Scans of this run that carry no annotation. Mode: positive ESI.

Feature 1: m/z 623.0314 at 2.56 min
623.0311 : 999
540.0032 : 849
477.9849 : 312
558.0145 : 288
475.9900 : 196
393.9641 : 186
455.9828 : 157
415.9671 : 124
413.9716 : 123
541.0054 : 107
331.9440 : 98
351.9523 : 85
289.9309 : 60
457.9781 : 55
353.9499 : 44
478.9822 : 44
291.9268 : 43
269.9232 : 43
373.9568 : 41
325.2043 : 41
125.9678 : 39
290.9149 : 37
395.9601 : 36

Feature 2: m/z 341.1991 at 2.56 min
341.1978 : 999
339.1812 : 142
147.0606 : 64
149.0730 : 60
121.0779 : 54
209.0655 : 53
119.0618 : 51
107.0626 : 46
163.0564 : 42
169.0816 : 40
175.1283 : 40
223.1261 : 36
163.0902 : 36
188.8985 : 36

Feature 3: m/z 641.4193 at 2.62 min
325.2044 : 999
341.2000 : 624
327.2204 : 321
339.1853 : 220
326.2066 : 189
342.2032 : 110
323.1868 : 79
328.2165 : 58
343.2147 : 57
340.1836 : 25
357.1907 : 20
359.2095 : 20
602.0344 : 20
337.1751 : 19
345.2320 : 18
329.1040 : 17
309.1688 : 17
338.1715 : 16
329.1715 : 15
104.0736 : 15
237.1011 : 15

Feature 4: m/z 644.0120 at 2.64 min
341.1993 : 999
325.2044 : 983
327.2186 : 423
342.2043 : 204
339.1824 : 200
326.2079 : 193
644.0090 : 101
328.2218 : 86
343.2108 : 70
602.0164 : 43
340.1899 : 40
323.1868 : 34
343.1751 : 28
344.1919 : 26
345.2355 : 25
329.2250 : 18
213.1497 : 16
288.1205 : 15
357.1909 : 15
523.0070 : 15
483.0099 : 15
279.1083 : 14
231.1584 : 14
316.1342 : 13
462.9911 : 13
327.1335 : 13
611.3739 : 13

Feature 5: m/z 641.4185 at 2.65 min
325.2032 : 999
341.1991 : 712
327.2190 : 386
326.2067 : 209
339.1842 : 201
342.1996 : 81
321.1496 : 57
602.0186 : 52
340.1895 : 45
323.1858 : 44
328.2232 : 39
343.2100 : 34
341.1606 : 30
343.1731 : 23
335.1776 : 20
341.7082 : 17
359.1800 : 17
444.8891 : 17
497.1292 : 16
297.9800 : 16
329.1661 : 16
232.9174 : 15
345.2408 : 15

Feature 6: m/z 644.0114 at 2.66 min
325.2046 : 999
341.1997 : 971
327.2188 : 516
326.2062 : 246
342.2022 : 243
339.1828 : 209
328.2259 : 121
345.2349 : 112
343.2139 : 85
644.0129 : 80
340.1887 : 63
277.1665 : 29
323.1979 : 29
329.2246 : 27
346.2315 : 25
213.1479 : 23
327.1793 : 23
357.1908 : 22
343.1722 : 21
344.2180 : 21
214.1537 : 18
265.2556 : 18
338.1833 : 16
328.9916 : 15
333.2039 : 15
387.1823 : 14
321.1558 : 14
468.0951 : 14
477.1002 : 14
534.1436 : 14
622.0226 : 14

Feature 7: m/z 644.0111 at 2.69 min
325.2041 : 999
341.1997 : 961
327.2181 : 330
326.2072 : 186
342.2006 : 184
339.1839 : 101
644.0121 : 97
328.2229 : 94
345.2306 : 74
343.2134 : 70
340.1864 : 57
344.2139 : 40
602.0192 : 26
343.1782 : 19
324.1897 : 19
331.1079 : 18
231.1630 : 17
187.1017 : 17
556.5701 : 16
561.9980 : 16
251.1121 : 15
311.1835 : 15
323.1940 : 15
370.9220 : 15
459.8564 : 15
622.0424 : 15
346.2368 : 14

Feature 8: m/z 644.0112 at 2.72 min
341.1988 : 999
325.2041 : 996
327.2202 : 448
342.2050 : 212
326.2042 : 190
339.1829 : 145
644.0114 : 140
343.2101 : 85
328.2257 : 52
340.1894 : 43
323.1895 : 39
358.1992 : 36
345.2287 : 35
344.2177 : 35
357.1928 : 29
329.2032 : 24
343.1768 : 22
277.1622 : 20
279.1104 : 19
298.9352 : 19
622.0278 : 18
333.1994 : 17
359.2116 : 17
280.2511 : 16
183.1072 : 15
399.1901 : 15
518.4880 : 15

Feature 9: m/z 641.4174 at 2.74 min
325.2043 : 999
341.1997 : 586
327.2206 : 334
326.2063 : 250
339.1836 : 183
342.2037 : 149
323.1848 : 65
328.2191 : 43
602.0264 : 36
343.1867 : 20
337.1666 : 19
622.0332 : 19
357.1954 : 16
104.0784 : 16
483.0549 : 15
324.1890 : 15
282.9149 : 14
220.9245 : 14
598.9866 : 14

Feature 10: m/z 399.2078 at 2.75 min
399.2080 : 999
339.1845 : 172
341.1965 : 44
340.1840 : 42
115.9333 : 28
133.9459 : 25
303.1472 : 18
171.1000 : 18
123.0588 : 16
342.2062 : 16
209.0343 : 15
316.9774 : 15
121.0430 : 15
109.0383 : 14
157.0797 : 14
107.0576 : 13
130.9799 : 12
339.1467 : 12
121.0763 : 12
201.1087 : 11
373.1578 : 10
361.1712 : 9
113.9389 : 9
149.1118 : 9
269.9239 : 9
198.0899 : 9
243.1219 : 9
327.1553 : 9

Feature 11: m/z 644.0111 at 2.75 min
325.2036 : 999
341.1995 : 838
327.2193 : 410
339.1840 : 240
326.2074 : 237
342.2037 : 201
644.0123 : 104
345.2282 : 78
343.2118 : 69
328.2198 : 59
340.1862 : 52
399.2072 : 46
327.1837 : 37
346.2414 : 32
622.0212 : 32
323.1782 : 23
325.1523 : 20
529.1074 : 19
520.5000 : 18
157.0797 : 17
189.0321 : 16
602.0250 : 15
294.9069 : 14
344.2326 : 14

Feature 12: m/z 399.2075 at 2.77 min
399.2066 : 999
339.1878 : 390
115.9325 : 249
341.1965 : 162
147.0963 : 79
133.9512 : 68
143.0651 : 63
139.0524 : 60
340.1841 : 60
137.0722 : 57
119.0625 : 56
180.0812 : 56
329.1722 : 55
243.1231 : 53
359.1813 : 53
311.9395 : 52
342.1996 : 52
357.1907 : 52
138.9831 : 51
116.9999 : 49
223.0471 : 49
373.1600 : 48
194.9178 : 47
338.1664 : 46
198.1279 : 43
257.9068 : 43
121.0753 : 42

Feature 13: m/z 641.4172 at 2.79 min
325.2032 : 999
341.2004 : 857
327.2185 : 401
326.2075 : 247
339.1863 : 197
342.2023 : 139
340.1865 : 78
323.1887 : 57
343.2080 : 57
328.2217 : 38
602.0171 : 35
337.1724 : 30
310.1364 : 25
163.0943 : 23
603.0248 : 22
317.1128 : 21
456.7887 : 21
405.2550 : 20
337.1491 : 20
404.8520 : 19
346.2397 : 19
324.2027 : 18
370.8551 : 17
305.0597 : 17
341.1388 : 16

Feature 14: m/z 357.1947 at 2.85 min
357.1942 : 999
355.1779 : 198
337.1692 : 76
355.2126 : 63
237.0684 : 38
155.0627 : 37
119.0598 : 34
339.1779 : 26
197.1175 : 24
210.1248 : 21
277.0737 : 19
147.0955 : 19
201.1442 : 18
255.0831 : 17
264.9567 : 17
95.0551 : 17
192.9030 : 16
311.1862 : 16
341.1961 : 16
199.1313 : 16
289.1419 : 16
188.8988 : 16

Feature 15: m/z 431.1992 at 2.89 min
261.0961 : 999
262.0967 : 161
339.1428 : 119
399.1607 : 109
413.1883 : 99
250.9218 : 91
201.0680 : 83
355.1754 : 83
397.1971 : 81
429.1838 : 81
279.1050 : 77
371.1711 : 77
373.1935 : 70
431.1979 : 65
325.1972 : 63
201.0378 : 62
185.1138 : 60
105.0420 : 58
90.9510 : 55
373.1485 : 55
188.9001 : 55
209.0282 : 55
163.1274 : 53
167.0152 : 52
291.1605 : 52
388.9460 : 52
287.1262 : 52
341.1707 : 52

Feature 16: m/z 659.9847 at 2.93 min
341.2001 : 999
357.1956 : 665
325.2023 : 321
342.2042 : 233
339.1854 : 231
343.2130 : 188
355.2139 : 184
355.1791 : 178
344.2162 : 171
327.2205 : 170
358.1978 : 151
359.2097 : 140
361.2241 : 137
326.2082 : 110
345.2350 : 96
355.1407 : 93
356.1877 : 93
295.1175 : 49
323.1891 : 47
354.1603 : 43
345.1707 : 32
353.1650 : 32
337.1752 : 32
325.1550 : 27
171.0969 : 25
347.1831 : 24
423.1911 : 24
224.9269 : 23

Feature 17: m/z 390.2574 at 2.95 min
388.2073 : 999
328.2256 : 761
388.1718 : 613
145.0806 : 597
371.1739 : 593
171.0974 : 445
325.2062 : 394
169.0762 : 390
199.0954 : 379
163.0880 : 367
195.0986 : 355
375.1967 : 347
84.9327 : 332
209.1166 : 332
295.1574 : 332
343.1816 : 304
177.0470 : 301
344.1759 : 301
262.9038 : 297
206.9122 : 289
333.1625 : 289
164.0891 : 277
193.0928 : 277
265.0822 : 277
354.2276 : 265

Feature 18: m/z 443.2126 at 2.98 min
165.0338 : 999
443.2134 : 888
277.1393 : 229
111.0656 : 105
359.1754 : 98
161.0399 : 93
341.1692 : 80
166.0380 : 76
262.1192 : 68
234.0979 : 64
327.1580 : 61
128.9956 : 60
278.1487 : 54
140.0421 : 51
109.0755 : 51
70.0340 : 49
236.1150 : 48
395.1806 : 48
425.2466 : 47
261.0915 : 46
385.1811 : 46
377.1522 : 44
311.1468 : 44
209.1129 : 43
105.0427 : 43
217.9287 : 42
184.0525 : 39
355.1652 : 39
207.0862 : 39
385.2272 : 39

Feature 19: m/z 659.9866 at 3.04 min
341.1997 : 999
325.2036 : 680
357.1948 : 645
327.2189 : 316
339.1843 : 254
355.1811 : 170
343.2169 : 166
358.1979 : 158
342.1995 : 140
326.2063 : 135
328.2263 : 97
355.2150 : 91
359.2111 : 78
340.1876 : 74
345.2313 : 69
323.1894 : 62
356.1819 : 58
356.2174 : 56
353.1604 : 44
344.2121 : 36
343.1802 : 31
330.2034 : 27
360.2179 : 27
177.0700 : 23
455.5406 : 23

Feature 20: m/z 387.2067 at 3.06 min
387.2073 : 999
325.2056 : 151
359.1799 : 140
327.2202 : 104
385.1543 : 87
121.0425 : 83
341.1632 : 80
186.9055 : 66
385.2248 : 65
225.1540 : 59
361.1908 : 57
203.0852 : 55
175.0942 : 50
138.0663 : 48
209.0284 : 47
211.1338 : 47
312.9007 : 44
344.2202 : 42
255.0404 : 42
137.0452 : 41
189.1553 : 40

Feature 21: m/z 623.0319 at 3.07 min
623.0319 : 999
540.0037 : 835
477.9851 : 297
558.0154 : 264
393.9629 : 187
475.9883 : 184
455.9835 : 151
413.9695 : 117
415.9669 : 108
541.0057 : 103
331.9452 : 97
289.9323 : 63
351.9511 : 58
457.9813 : 55
353.9476 : 40
269.9251 : 40

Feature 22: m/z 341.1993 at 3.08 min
341.1998 : 999
339.1846 : 115
107.0605 : 89
199.1372 : 68
105.0435 : 61
147.0631 : 52
278.8876 : 48
119.0615 : 44
189.0795 : 43
84.9319 : 42
133.0780 : 41
233.1235 : 39
236.9263 : 37
282.2113 : 37
149.0699 : 36
121.0746 : 33
177.1463 : 33
95.0220 : 33

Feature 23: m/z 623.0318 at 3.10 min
623.0316 : 999
540.0039 : 837
477.9848 : 320
558.0145 : 259
393.9642 : 174
475.9908 : 172
455.9825 : 139
415.9661 : 127
413.9702 : 120
331.9453 : 87
541.0056 : 83
351.9486 : 70
289.9316 : 54
457.9782 : 43
373.9563 : 40
325.2018 : 39
478.9788 : 38
395.9628 : 35
269.9249 : 35
290.9155 : 35
287.9348 : 35

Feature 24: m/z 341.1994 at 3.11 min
341.1996 : 999
339.1841 : 249
121.0755 : 98
285.2080 : 79
157.0804 : 67
143.0623 : 60
245.1394 : 51
267.2047 : 48
133.0393 : 46
214.9044 : 45
159.0982 : 42
161.1145 : 42
197.1126 : 41
199.1277 : 41
105.0404 : 40
184.9311 : 40
119.0583 : 39
107.0596 : 38
144.0356 : 37
93.0417 : 37
133.0744 : 37
175.1258 : 37

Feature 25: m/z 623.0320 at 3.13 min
623.0314 : 999
540.0040 : 871
477.9857 : 328
558.0165 : 275
475.9909 : 188
393.9638 : 185
455.9828 : 165
413.9720 : 128
415.9662 : 122
331.9450 : 102
541.0067 : 95
351.9516 : 76
457.9780 : 66
289.9319 : 59
478.9832 : 41
395.9608 : 40
290.9172 : 40
353.9483 : 39
287.9345 : 37
291.9268 : 37
325.2041 : 36

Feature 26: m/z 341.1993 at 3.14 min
341.1988 : 999
339.1838 : 125
137.9989 : 125
109.0746 : 63
143.0625 : 62
107.0588 : 60
185.1138 : 53
133.0797 : 52
114.9845 : 44
173.1138 : 39
121.0775 : 39
285.2047 : 37
151.0874 : 35
163.0891 : 35
189.0030 : 34
149.0739 : 33
183.0987 : 32
161.1132 : 31
222.1218 : 31
187.1313 : 30
270.9445 : 29

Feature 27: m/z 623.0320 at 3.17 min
623.0320 : 999
540.0039 : 846
477.9854 : 336
558.0158 : 290
393.9645 : 182
475.9904 : 178
455.9830 : 158
415.9674 : 116
413.9710 : 103
541.0074 : 96
331.9428 : 91
351.9501 : 79
457.9755 : 52
289.9308 : 51
373.9569 : 47
353.9481 : 41
395.9573 : 38

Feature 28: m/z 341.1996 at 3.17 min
341.1996 : 999
215.0772 : 165
145.0791 : 158
140.9991 : 152
95.0573 : 152
107.0580 : 144
147.0949 : 127
159.0935 : 126
123.0899 : 124
339.1801 : 121
185.1143 : 120
133.0789 : 119
161.1096 : 117
157.0784 : 115
169.0825 : 115
149.1105 : 111
79.0254 : 108
96.9678 : 106
143.0636 : 105
179.0544 : 102
131.0616 : 91
197.0681 : 91
105.0444 : 89
138.0019 : 88
161.0736 : 85
221.0665 : 85
325.1750 : 82
163.1229 : 80
93.0408 : 79
183.0487 : 77
285.2065 : 74
190.0916 : 69
119.9842 : 65
249.0995 : 65
109.0748 : 65
168.9942 : 63

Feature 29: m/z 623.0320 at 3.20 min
623.0318 : 999
540.0033 : 747
477.9848 : 313
558.0148 : 249
393.9646 : 172
475.9908 : 148
455.9829 : 117
415.9678 : 97
413.9713 : 91
541.0060 : 91
331.9439 : 75
351.9514 : 59
457.9772 : 59
289.9319 : 47
290.9156 : 44

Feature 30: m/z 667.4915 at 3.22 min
345.2306 : 999
346.2343 : 275
343.2137 : 131
341.2001 : 96
342.2036 : 94
347.2405 : 35
344.2209 : 27
355.2143 : 25
622.0245 : 16
325.2057 : 13
355.1811 : 12
326.2079 : 11
363.2400 : 10

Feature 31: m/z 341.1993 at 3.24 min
341.2000 : 999
339.1864 : 159
147.0943 : 89
109.0766 : 59
196.1069 : 58
95.0584 : 58
206.0011 : 55
169.0817 : 53
254.9561 : 51
107.0610 : 45
253.1801 : 43
323.1960 : 41
105.0392 : 36
209.1198 : 36
326.2389 : 36
171.0515 : 35
145.0811 : 35
157.0780 : 35
173.0803 : 34
193.0668 : 34
135.0910 : 33
297.0999 : 33

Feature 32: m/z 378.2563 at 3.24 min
165.0705 : 999
333.1956 : 882
203.0892 : 699
163.0552 : 687
301.1680 : 498
151.0537 : 461
177.0721 : 440
273.1721 : 345
283.1579 : 341
191.0886 : 284
189.0730 : 248
205.1044 : 206
152.1212 : 190
334.2002 : 157
149.0750 : 148
135.0567 : 144
376.2792 : 130
255.1618 : 101
137.0725 : 88
166.0744 : 85
204.0936 : 85
273.1354 : 76
302.1708 : 75
217.1061 : 64
284.1616 : 62
274.1786 : 62
187.0933 : 60
175.0899 : 59
109.0749 : 57
151.0905 : 56
178.0761 : 55
192.0920 : 54
175.0566 : 53
161.0758 : 51
339.1841 : 50
315.1828 : 49

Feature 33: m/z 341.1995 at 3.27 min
341.2005 : 999
107.0582 : 129
339.1913 : 91
93.0410 : 85
196.1068 : 73
267.1983 : 72
187.1306 : 71
211.1302 : 68
180.0799 : 62
175.0918 : 57
161.0733 : 51
268.9418 : 47
243.8675 : 44
160.1026 : 40
143.0585 : 39
209.1180 : 39
240.8542 : 35

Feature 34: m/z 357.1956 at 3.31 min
297.1346 : 999
357.1931 : 683
355.1778 : 239
355.2160 : 132
298.1372 : 109
195.0984 : 106
131.0612 : 98
171.0985 : 97
157.0809 : 97
159.0977 : 90
183.0957 : 75
251.1669 : 69
133.0780 : 64
209.1162 : 64
142.0493 : 63
169.0807 : 60
223.1331 : 59
91.0268 : 59
143.0663 : 56
191.0876 : 54
197.1174 : 50
339.1853 : 50
145.0785 : 48
181.0801 : 47
129.0454 : 46
301.1380 : 44
315.1455 : 40
93.0430 : 40
237.1119 : 39
257.1375 : 38
175.1276 : 37
137.0727 : 37
148.0657 : 37
269.1372 : 37
269.1833 : 36
123.0943 : 36

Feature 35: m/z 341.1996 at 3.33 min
341.1982 : 999
339.1819 : 183
105.0418 : 105
107.0585 : 62
121.0747 : 45
294.1957 : 45
137.0737 : 44
107.0215 : 43
149.0742 : 42
158.0803 : 42
147.0584 : 39
91.0385 : 38
119.0594 : 37
145.0792 : 36
177.1422 : 35

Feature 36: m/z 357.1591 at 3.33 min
297.1347 : 999
357.1585 : 759
298.1389 : 148
355.1795 : 83
157.0779 : 59
155.0647 : 55
257.1402 : 51
169.0799 : 50
133.0771 : 46
143.0611 : 41
195.0980 : 40
173.0768 : 33
315.1444 : 31
199.0942 : 30
117.0428 : 30
121.0417 : 30
84.9314 : 29
211.1348 : 29
161.0802 : 28
215.0929 : 28
135.0560 : 27
149.0747 : 27
171.0948 : 25
159.0948 : 22
251.1611 : 22
105.0443 : 22
107.0581 : 22
197.0794 : 22
121.0764 : 21
177.0743 : 21
145.0797 : 21
181.0858 : 21
182.0875 : 21
188.9052 : 19
215.1311 : 19
337.1681 : 19

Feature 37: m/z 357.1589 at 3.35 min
297.1342 : 999
357.1567 : 563
355.1775 : 292
298.1381 : 148
157.0813 : 125
197.1151 : 106
105.0431 : 93
159.0974 : 73
169.0828 : 59
171.1022 : 56
161.0757 : 48
131.0604 : 45
145.0800 : 45
121.0751 : 43
199.0998 : 43
163.0594 : 41
183.0968 : 38
221.1180 : 38
299.1390 : 38
257.1393 : 38
167.0660 : 37
155.0635 : 35
109.0764 : 35
217.1106 : 34
119.0598 : 33
143.0600 : 33
91.0255 : 32
211.0981 : 32
121.0404 : 31
135.0919 : 31
195.0995 : 30
191.0847 : 29
149.0722 : 28
211.1304 : 28
129.0449 : 28
156.0577 : 28

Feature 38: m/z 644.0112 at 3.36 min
325.2039 : 999
341.1994 : 646
327.2177 : 241
345.2310 : 206
342.2021 : 198
326.2068 : 195
339.1862 : 96
343.2139 : 81
644.0122 : 80
502.4955 : 58
323.1912 : 43
291.1424 : 40
262.2375 : 35
329.1729 : 34
263.2466 : 30
518.4996 : 30
328.2273 : 27
264.2536 : 26
309.1587 : 24
319.2150 : 24
312.1586 : 23
520.4954 : 22
324.1925 : 20
353.1645 : 20
357.1577 : 20
357.1905 : 20
347.2405 : 19
622.0245 : 19
419.1668 : 18
355.1670 : 18
356.0352 : 18
566.1220 : 17
77.0072 : 17
501.6813 : 17
359.2034 : 16

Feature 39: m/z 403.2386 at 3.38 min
403.2390 : 999
343.2137 : 840
345.2275 : 345
401.2192 : 157
344.2203 : 113
341.2005 : 101
401.1894 : 96
361.1925 : 92
159.0936 : 87
123.0947 : 81
183.1013 : 71
81.0407 : 61
119.0598 : 60
346.2350 : 58
84.9304 : 58
344.1477 : 48
219.0808 : 45
145.0794 : 44
385.1888 : 44
305.1323 : 44
98.9552 : 42
217.0592 : 42
229.1075 : 42
133.0760 : 41
219.0528 : 40
161.0771 : 40
211.0831 : 40
91.0225 : 39
121.0770 : 39
383.1731 : 39
335.1820 : 38
142.9918 : 38
191.0879 : 38
232.9131 : 38
289.1328 : 38
169.0792 : 37

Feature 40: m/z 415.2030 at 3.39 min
355.1795 : 999
415.2018 : 643
356.1831 : 223
413.1847 : 121
353.1632 : 97
345.2295 : 71
357.1821 : 66
145.0798 : 40
105.0424 : 38
133.0798 : 29
108.0653 : 25
311.1404 : 25
107.0608 : 25
157.0829 : 24
293.1716 : 21
149.0352 : 18
171.0119 : 18
328.1860 : 17
185.0752 : 17
181.0865 : 17
188.8987 : 16
213.1073 : 16
269.1083 : 16
251.0855 : 15
331.2047 : 15
245.1424 : 15
189.0328 : 15
205.1006 : 15
347.2484 : 15
132.0640 : 15

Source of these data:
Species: Sarcophyton glaucum
Mass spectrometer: maXis
Sample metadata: setting: marine, 5-30 m depth; material: soft coral, dried; method: C18 reverse phase, ESI positive, maXis; extract: dichloromethane-methanol (1:1)
Project: Indonesian Marine Soft Coral in Sabang Island 2020
